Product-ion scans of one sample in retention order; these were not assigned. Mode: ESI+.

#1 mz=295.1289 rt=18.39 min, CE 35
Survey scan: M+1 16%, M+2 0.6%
120.094   221
166.093   1000
167.162   82
277.033   23
278.162   72

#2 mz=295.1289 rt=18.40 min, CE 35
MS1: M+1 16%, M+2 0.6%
120.085   172
121.083   191
166.095   607
167.121   1000
278.147   38
279.147   123

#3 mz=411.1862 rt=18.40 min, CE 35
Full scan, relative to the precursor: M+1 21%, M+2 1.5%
125.168   64
127.155   35
145.173   849
163.028   225
213.210   27
231.085   25
248.945   33
303.977   38
331.278   132
349.181   23
356.899   60
374.373   90
375.089   236
392.282   55
392.999   1000
401.908   40

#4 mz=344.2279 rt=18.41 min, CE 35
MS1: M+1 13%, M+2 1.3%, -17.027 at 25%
327.125   1000

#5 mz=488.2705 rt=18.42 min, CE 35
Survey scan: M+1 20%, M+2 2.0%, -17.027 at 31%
147.140   170
267.200   22
306.244   24
308.162   248
308.895   779
324.807   60
330.349   23
373.244   28
376.379   38
377.309   91
383.119   32
390.108   26
392.277   25
398.176   29
403.727   24
422.004   26
423.425   48
428.209   22
429.235   41
441.995   81
444.260   58
446.770   30
452.877   21
470.093   481
470.825   1000
472.691   30
478.860   80
479.675   90

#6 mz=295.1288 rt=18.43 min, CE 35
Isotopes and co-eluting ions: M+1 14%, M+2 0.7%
120.113   253
166.101   1000
167.119   86
278.170   84

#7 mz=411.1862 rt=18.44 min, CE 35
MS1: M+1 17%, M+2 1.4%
163.055   238
231.134   27
331.141   122
349.250   28
357.036   40
374.335   40
374.951   266
393.038   1000

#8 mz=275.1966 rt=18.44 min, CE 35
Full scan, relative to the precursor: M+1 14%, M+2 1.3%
84.977   32
86.116   33
100.070   1000
102.101   25
170.100   155
229.236   224
231.207   166

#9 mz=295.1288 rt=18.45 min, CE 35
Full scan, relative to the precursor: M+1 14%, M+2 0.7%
120.103   158
121.149   185
166.149   644
167.111   1000
278.177   38
279.126   115

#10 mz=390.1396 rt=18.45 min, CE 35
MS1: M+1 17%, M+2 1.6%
127.137   94
145.033   38
149.147   362
163.176   44
167.042   48
170.939   38
173.124   114
189.073   712
191.093   971
212.133   20
215.042   304
230.243   59
231.047   158
233.134   1000
248.059   204
249.028   83
261.171   193
266.109   238
284.014   39
301.044   427
319.201   627
330.206   29
337.193   785
348.875   33
355.096   245
372.078   41

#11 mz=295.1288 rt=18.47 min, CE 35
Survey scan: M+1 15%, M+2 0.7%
120.091   232
166.051   1000
167.098   93
278.086   77

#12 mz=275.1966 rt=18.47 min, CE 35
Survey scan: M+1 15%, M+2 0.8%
85.055   31
100.066   1000
102.001   26
170.106   154
231.236   155

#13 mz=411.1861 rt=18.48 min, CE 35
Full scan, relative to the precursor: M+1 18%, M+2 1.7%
127.142   53
145.128   799
163.117   254
231.143   33
249.080   29
331.120   107
357.062   46
367.012   44
374.916   314
393.018   1000

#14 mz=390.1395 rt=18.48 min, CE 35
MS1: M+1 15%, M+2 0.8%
121.163   35
127.051   85
145.134   30
149.093   368
167.160   62
171.093   29
173.140   112
189.158   732
191.040   920
215.029   312
231.151   115
233.110   1000
248.078   195
248.987   100
261.320   57
266.009   217
301.006   431
318.355   92
319.008   689
336.982   945
354.839   436
372.120   30

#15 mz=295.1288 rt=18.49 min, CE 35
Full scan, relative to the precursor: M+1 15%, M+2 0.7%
120.111   155
121.163   197
166.160   672
167.105   1000
278.147   37
279.247   124

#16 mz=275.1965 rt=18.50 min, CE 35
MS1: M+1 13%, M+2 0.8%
85.064   35
100.097   1000
101.067   55
102.116   32
170.054   145
229.234   212
231.271   141

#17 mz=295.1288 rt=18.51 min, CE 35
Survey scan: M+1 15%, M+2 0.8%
120.082   208
166.083   1000
278.229   69

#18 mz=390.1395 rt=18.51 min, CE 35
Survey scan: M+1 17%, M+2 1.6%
121.153   43
127.092   94
145.156   42
149.096   348
163.124   48
167.127   62
171.051   26
173.140   121
189.009   741
191.102   931
212.226   24
215.158   268
230.034   48
231.039   164
233.121   1000
248.098   201
249.031   89
261.192   45
266.083   216
301.076   445
319.107   555
336.927   951
354.356   59
354.997   363

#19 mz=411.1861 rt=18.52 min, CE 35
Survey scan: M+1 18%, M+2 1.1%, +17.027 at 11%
125.106   41
127.157   39
145.068   585
163.094   245
331.199   124
349.230   25
357.003   37
367.050   86
374.354   57
375.082   260
392.936   1000

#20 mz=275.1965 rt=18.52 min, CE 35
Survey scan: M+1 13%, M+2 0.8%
85.076   27
86.026   48
100.098   1000
101.078   603
102.112   27
170.069   72
171.145   169
201.022   21
230.204   304
231.247   44
232.284   240
234.862   56
258.189   30

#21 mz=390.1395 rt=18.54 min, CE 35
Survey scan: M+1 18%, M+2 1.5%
121.117   58
127.069   73
145.001   34
149.188   413
163.162   49
167.122   70
171.044   42
173.194   135
189.042   762
191.141   982
192.207   53
215.156   299
231.035   185
233.115   1000
234.044   69
248.124   224
248.966   104
261.091   37
266.029   254
301.154   383
302.177   23
318.390   93
319.009   703
319.955   76
336.943   979
337.916   55
354.894   420
356.117   29

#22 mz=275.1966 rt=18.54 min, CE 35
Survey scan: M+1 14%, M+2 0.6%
100.068   1000
102.093   35
170.203   147
229.235   231
231.217   161

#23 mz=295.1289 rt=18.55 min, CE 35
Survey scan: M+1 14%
120.079   214
166.100   1000
277.346   29
278.145   71

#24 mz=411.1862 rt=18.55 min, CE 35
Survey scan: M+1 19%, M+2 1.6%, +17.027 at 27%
125.063   62
145.188   759
163.134   302
231.101   31
249.128   36
331.216   118
357.028   68
367.094   127
369.344   22
374.319   65
375.088   418
392.347   97
393.092   1000
395.885   23
402.293   72

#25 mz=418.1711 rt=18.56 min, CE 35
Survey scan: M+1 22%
137.892   41
167.154   50
195.055   199
243.228   57
249.127   39
282.118   186
290.867   38
295.282   115
297.263   68
313.102   34
315.804   68
330.369   44
332.146   84
336.846   44
338.137   82
340.795   66
346.091   33
371.956   74
377.242   163
379.374   45
382.282   86
388.886   121
389.928   80
395.714   105
399.938   1000
400.722   107
401.688   214
409.361   95

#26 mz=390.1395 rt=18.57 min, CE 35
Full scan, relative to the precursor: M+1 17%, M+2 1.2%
121.133   45
127.011   75
145.121   43
149.074   366
163.183   37
167.180   69
171.022   33
173.085   109
189.141   724
191.070   1000
192.221   40
215.090   277
230.918   171
233.137   947
234.263   59
248.072   230
249.137   98
261.213   55
265.983   203
297.051   32
301.003   365
319.047   652
320.124   56
336.949   855
337.969   50
354.859   367
370.957   36
372.147   33

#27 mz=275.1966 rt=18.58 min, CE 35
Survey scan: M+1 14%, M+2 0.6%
85.080   22
100.021   1000
170.081   165
231.159   174
257.041   28
258.200   45

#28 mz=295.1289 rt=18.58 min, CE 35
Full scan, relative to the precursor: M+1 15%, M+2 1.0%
120.077   220
166.117   1000
277.170   36
278.224   73

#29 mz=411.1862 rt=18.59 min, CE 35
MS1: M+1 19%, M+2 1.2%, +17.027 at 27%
125.137   83
127.063   50
145.138   605
163.086   299
231.094   58
248.997   38
325.087   29
331.139   103
357.000   48
365.418   27
367.125   88
369.944   46
375.058   416
389.730   22
391.138   21
392.997   1000

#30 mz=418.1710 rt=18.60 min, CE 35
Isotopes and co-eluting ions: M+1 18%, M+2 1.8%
167.064   54
169.194   71
194.994   78
235.182   33
251.298   35
252.066   29
282.124   68
289.099   32
295.258   36
297.291   42
320.888   44
331.706   69
355.050   151
356.783   84
371.980   211
374.175   130
376.925   52
377.768   28
379.890   48
382.079   243
388.359   65
395.775   83
397.417   160
400.118   1000
401.061   149
402.709   100
409.029   468
409.711   80

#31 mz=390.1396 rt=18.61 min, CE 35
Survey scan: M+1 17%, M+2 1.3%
121.143   50
126.962   73
149.091   380
167.061   79
173.171   116
189.052   751
191.148   882
215.097   274
231.043   149
233.120   922
248.255   203
249.119   74
261.128   138
266.087   244
296.955   94
301.082   429
319.084   622
320.105   52
336.961   1000
337.934   93
353.068   53
354.430   92
355.035   364
371.214   69
372.180   86
373.115   53
379.794   73
380.831   51

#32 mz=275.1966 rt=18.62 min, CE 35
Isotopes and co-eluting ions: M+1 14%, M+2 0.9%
85.089   35
100.058   1000
170.118   158
185.068   22
203.075   25
215.138   21
229.226   246
231.172   192
234.943   29
257.171   66
258.202   52

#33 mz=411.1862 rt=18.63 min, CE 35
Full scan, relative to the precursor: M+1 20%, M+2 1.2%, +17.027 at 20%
125.048   101
163.143   226
231.069   22
248.998   70
282.052   32
330.249   26
331.312   124
356.978   65
365.020   161
367.105   86
370.040   34
374.881   206
378.990   21
383.469   22
385.100   20
393.044   1000
394.103   31
401.855   69
405.074   24

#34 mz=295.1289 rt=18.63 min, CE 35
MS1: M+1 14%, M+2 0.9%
120.119   181
166.080   1000
253.961   30
277.090   54
278.144   74

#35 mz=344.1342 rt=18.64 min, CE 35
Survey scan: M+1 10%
147.081   651
165.034   1000
180.156   111
182.009   95
309.069   140
327.205   50

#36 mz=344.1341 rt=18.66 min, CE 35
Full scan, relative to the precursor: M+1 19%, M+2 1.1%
147.092   648
148.123   36
165.099   1000
166.201   48
180.107   104
182.039   84
308.885   164
327.157   55

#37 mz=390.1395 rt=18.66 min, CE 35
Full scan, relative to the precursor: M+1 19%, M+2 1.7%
127.144   40
144.934   61
149.132   364
163.208   46
167.141   61
171.211   49
173.076   125
189.060   718
191.071   1000
215.082   199
231.125   123
233.140   825
235.208   47
248.120   189
249.111   185
251.130   176
261.139   337
266.073   241
269.128   106
301.058   342
318.309   153
319.106   742
330.377   50
336.966   916
346.243   50
354.875   281
372.081   128
373.125   50

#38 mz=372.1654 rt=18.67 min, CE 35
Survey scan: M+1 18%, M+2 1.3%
146.968   150
195.994   52
196.973   36
236.047   47
240.793   112
241.837   44
242.794   49
255.211   388
256.253   68
259.012   163
260.003   91
309.235   41
309.882   35
311.298   372
312.293   1000
313.324   271
327.157   314
328.219   54
336.901   38
341.358   35
350.392   39
353.389   44
354.134   101
354.941   118
356.043   383
356.900   89
362.839   681
363.779   95

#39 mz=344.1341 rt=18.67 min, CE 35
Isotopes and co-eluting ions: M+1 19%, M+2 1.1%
147.102   460
148.080   610
165.093   741
166.113   1000
180.054   115
181.130   95
182.054   39
183.141   102
309.283   80
310.086   219
327.110   66
328.147   57

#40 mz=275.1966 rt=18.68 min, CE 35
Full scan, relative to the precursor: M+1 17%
85.060   20
100.083   1000
102.062   27
170.162   177
185.102   21
188.124   24
197.126   88
203.088   74
212.099   28
217.062   31
229.197   232
231.272   184
235.015   69
239.298   39
257.266   109
266.074   76

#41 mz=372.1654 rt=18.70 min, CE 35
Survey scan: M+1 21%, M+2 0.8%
129.121   160
147.071   311
168.118   109
196.172   53
227.232   407
240.918   127
241.809   57
251.077   106
255.129   352
256.280   80
259.063   383
260.125   116
309.236   73
311.259   835
312.337   1000
313.297   320
327.087   563
331.069   61
336.285   57
340.729   57
344.292   76
348.781   350
349.805   123
354.103   355
355.394   100
356.186   587
362.739   470
363.761   152

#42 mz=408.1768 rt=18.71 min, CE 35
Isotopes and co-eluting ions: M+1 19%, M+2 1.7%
251.203   45
269.164   1000
389.086   28
389.974   178
398.715   23

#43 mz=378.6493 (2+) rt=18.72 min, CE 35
220.230   23
309.305   108
318.160   214
318.829   31
355.798   52
369.723   1000
519.226   29
617.251   25
635.105   51

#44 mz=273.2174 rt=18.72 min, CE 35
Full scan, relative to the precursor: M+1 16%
98.118   197
116.093   509
127.163   26
141.170   35
143.104   36
147.096   28
148.890   33
155.111   37
168.172   1000
189.212   26
191.032   31
199.197   27
203.199   64
213.189   37
214.183   410
215.247   72
227.189   997
228.189   106
231.293   46
231.975   260
237.293   72
245.169   74
246.135   46
249.740   78
255.037   949
256.161   37
258.912   31
264.196   135

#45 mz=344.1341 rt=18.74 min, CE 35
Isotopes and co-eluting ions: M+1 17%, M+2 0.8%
147.101   708
148.181   40
165.070   1000
166.159   51
180.035   115
181.956   96
308.270   35
308.974   151
326.323   27
327.169   54

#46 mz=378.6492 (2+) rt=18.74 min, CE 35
220.251   25
309.158   92
318.219   258
355.785   55
369.706   1000
519.107   28
617.239   27
635.081   46

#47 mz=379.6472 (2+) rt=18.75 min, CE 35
220.132   30
309.398   137
318.428   340
319.235   24
326.090   27
334.964   22
347.354   26
356.204   27
356.842   39
365.237   20
370.173   531
370.775   1000
521.262   24
617.209   25
635.247   49
636.324   33

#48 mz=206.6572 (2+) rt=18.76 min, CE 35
126.114   173
130.089   1000
131.061   49
173.203   77
224.225   752
225.262   55
240.177   86
283.130   36
341.255   60

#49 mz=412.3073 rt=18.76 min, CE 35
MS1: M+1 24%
283.217   747
325.308   219
353.294   1000

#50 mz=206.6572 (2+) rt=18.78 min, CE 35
126.141   171
130.069   1000
131.105   104
173.199   65
224.195   667
225.197   90
240.156   76
283.277   21
341.328   64

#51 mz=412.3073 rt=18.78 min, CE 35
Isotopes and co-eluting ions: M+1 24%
283.265   766
325.316   226
353.213   1000

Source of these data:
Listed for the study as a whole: Physcomitrium patens, blank sample
Instrument: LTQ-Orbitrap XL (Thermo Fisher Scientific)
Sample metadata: tissue: gametophore; treatment: 34S treatment; organism: Physcomitrium patens; strain: Gransden
Title: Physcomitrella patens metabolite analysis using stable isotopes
